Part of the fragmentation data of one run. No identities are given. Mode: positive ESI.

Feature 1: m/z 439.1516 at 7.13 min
m/z	I
439.1472	1000
197.0982	180
409.1494	94
196.0947	71
391.1289	67
259.0945	61
144.0803	61
265.1046	55
421.1327	52
421.1874	52
273.0957	49
173.1054	47
409.1312	47
277.1183	46
197.1270	41
421.2061	39
333.1183	38
331.1533	38
266.1093	34
351.1034	32
319.1074	30
247.0751	26
237.0871	26
421.1168	26
409.1069	26
308.0606	22
301.0833	22
285.1003	21
262.1006	20
247.1228	20
243.1412	20
227.1127	19
196.0802	18
409.1646	17
381.1141	16
86.0978	16

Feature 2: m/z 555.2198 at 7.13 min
m/z	I
382.1523	1000
555.2255	871
144.0841	563
473.1989	556
372.1420	219
295.0858	195
491.2006	189
152.0534	140
150.0571	139
449.1428	120
267.0969	93
392.1288	56
383.1790	56
338.0989	52
313.1693	50
70.0648	48

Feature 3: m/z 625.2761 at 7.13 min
m/z	I
487.1952	1000
383.1797	946
523.1933	898
243.1418	707
505.2164	645
383.1544	473
243.1257	471
487.1649	400
382.1325	384
197.1277	276
505.1875	271
132.1028	208
225.1148	181
382.1440	177
523.1680	138
207.0062	130
144.0869	109
271.1019	99
523.2294	69
275.1355	50

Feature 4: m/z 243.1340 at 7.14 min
m/z	I
84.0462	1000
86.0983	531
132.1020	233
197.1288	189
56.0537	128
243.1342	40

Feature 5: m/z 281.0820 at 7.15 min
m/z	I
149.0214	1000
265.0000	953
263.0767	854
248.9878	831
235.1485	808
253.0928	651
263.0531	475
151.0285	467
121.9910	452
84.9598	270
56.9659	265
122.0637	259
110.0584	245
191.0013	243
170.0432	229
170.0574	229
86.0978	217
150.0199	215
253.0672	186
94.9814	171
124.0424	130
186.9718	80
152.0369	72
139.9999	69
84.0432	54

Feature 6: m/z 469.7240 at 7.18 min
m/z	I
436.1750	1000
243.1306	446
263.0707	374
197.1287	237
454.1740	187
86.0977	151
392.1796	139
253.0801	134
281.0711	131
212.0607	116
132.1001	114
265.0897	104
333.1434	77
168.0717	73
152.0370	71
128.1049	70
212.0486	70
121.9944	64
84.0453	64
174.1129	61
408.1588	61
315.1325	57
281.0833	57
279.0512	53
322.1052	50
293.1058	48
454.1994	43
166.0570	41

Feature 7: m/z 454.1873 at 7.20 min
m/z	I
436.1714	1000
226.1187	530
339.2033	447
212.0576	266
392.1945	175
454.1872	138
198.1257	129
70.0673	117
168.0702	105
152.0382	102
229.1514	82
115.0841	79
97.9889	77
281.0790	66
263.0708	61
230.0689	60
170.0454	56
166.0540	51
86.0955	50
322.1229	45
322.1875	45
265.0871	44
253.0830	43
322.1016	42

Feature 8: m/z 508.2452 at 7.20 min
m/z	I
265.1141	1000
266.1174	945
144.0800	179
173.1093	85

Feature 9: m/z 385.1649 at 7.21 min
m/z	I
212.0574	1000
152.0351	326
385.1649	323
97.9906	175
230.0724	142
147.1004	133
166.0544	112
298.0652	112
168.0725	101
297.1571	84
297.1310	45
184.0795	44
170.0525	42

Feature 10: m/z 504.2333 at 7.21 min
m/z	I
487.1875	1000
243.1344	334
263.0719	292
281.0770	262
487.1609	226
197.1299	218
459.1886	179
253.0876	124
132.1012	114
325.2065	97
225.1294	81
262.1204	78
253.0748	77
86.0971	75
215.1299	63
84.0475	59
305.1833	56
462.1743	46
230.1415	45
277.1838	45
394.1678	43

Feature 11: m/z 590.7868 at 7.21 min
m/z	I
487.1838	1000
523.2093	705
505.1980	621
436.1778	523
243.1317	468
197.1297	331
263.0700	196
281.0822	152
454.1847	144
132.1028	111
392.1736	95
174.1135	68
86.0978	62
84.0461	55
253.0843	51
212.0595	49
295.0529	49
128.1055	48
225.1263	48
206.0001	41

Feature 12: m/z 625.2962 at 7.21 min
m/z	I
487.1833	1000
505.1923	682
243.1335	453
523.1964	406
197.1270	182
263.0688	107
281.0791	94
382.1477	58
132.1023	57
253.0876	51
383.1715	50

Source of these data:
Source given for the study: vinegar
Instrument: Agilent 5977B,  TripleTOF5600
This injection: material: commercial vinegar
Title: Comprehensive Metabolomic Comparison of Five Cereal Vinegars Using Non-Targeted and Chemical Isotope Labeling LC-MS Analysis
